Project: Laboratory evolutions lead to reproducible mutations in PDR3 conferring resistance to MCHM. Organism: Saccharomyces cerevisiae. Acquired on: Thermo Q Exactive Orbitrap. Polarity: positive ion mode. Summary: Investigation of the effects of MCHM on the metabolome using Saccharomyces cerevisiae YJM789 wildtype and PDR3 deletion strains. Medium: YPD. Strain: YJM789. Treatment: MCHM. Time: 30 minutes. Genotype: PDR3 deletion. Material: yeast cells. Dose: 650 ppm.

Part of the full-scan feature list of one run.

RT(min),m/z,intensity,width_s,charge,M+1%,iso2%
0.08,158.118,5.6e4,6,-,-,-
0.09,340.197,6.6e4,5,-,-,-
0.12,334.186,6.2e4,6,-,-,-
0.13,289.154,6.3e4,5,-,-,-
0.17,708.512,1.0e6,2,1,52,-
0.17,680.481,9.2e5,3,-,-,-
0.17,663.454,6.3e5,2,-,-,-
0.18,244.191,1.3e6,4,-,-,-
0.18,437.194,1.3e6,2,-,-,-
0.18,296.243,1.3e6,2,-,-,-
0.18,210.170,1.3e6,2,-,-,-
0.18,496.421,5.2e5,3,-,-,-
0.18,198.186,4.1e5,2,-,-,-
0.18,540.447,4.0e5,4,-,-,-
0.18,119.086,2.8e5,2,-,-,-
0.18,427.304,2.8e5,2,-,-,-
0.18,473.345,2.6e5,4,-,-,-
0.20,298.223,1.1e6,3,-,-,-
0.20,137.108,1.0e6,2,-,-,-
0.20,123.092,9.6e5,2,-,-,-
0.20,328.233,7.9e5,4,-,-,-
0.20,453.168,5.2e5,4,-,-,-
0.20,326.254,5.0e5,4,-,-,-
0.20,89.060,2.4e5,3,-,-,-
0.20,102.126,2.3e5,6,-,-,-
0.20,298.186,2.2e5,6,-,-,-
0.20,136.076,1.6e5,3,-,-,-
0.21,139.087,1.8e6,2,-,-,-
0.21,132.066,1.7e6,2,-,-,-
0.21,197.129,1.6e6,2,-,-,-
0.21,153.102,1.4e6,2,-,-,-
0.21,166.087,1.4e6,3,-,-,-
0.21,209.092,1.4e6,2,-,-,-
0.21,270.191,1.1e6,3,-,-,-
0.21,240.144,1.1e6,3,-,-,-
0.21,432.281,9.1e5,3,-,-,-
0.21,305.157,7.4e5,6,-,-,-
0.21,171.186,7.1e5,4,-,-,-
0.21,160.097,6.3e5,2,-,-,-
0.21,120.081,5.9e5,2,-,-,-
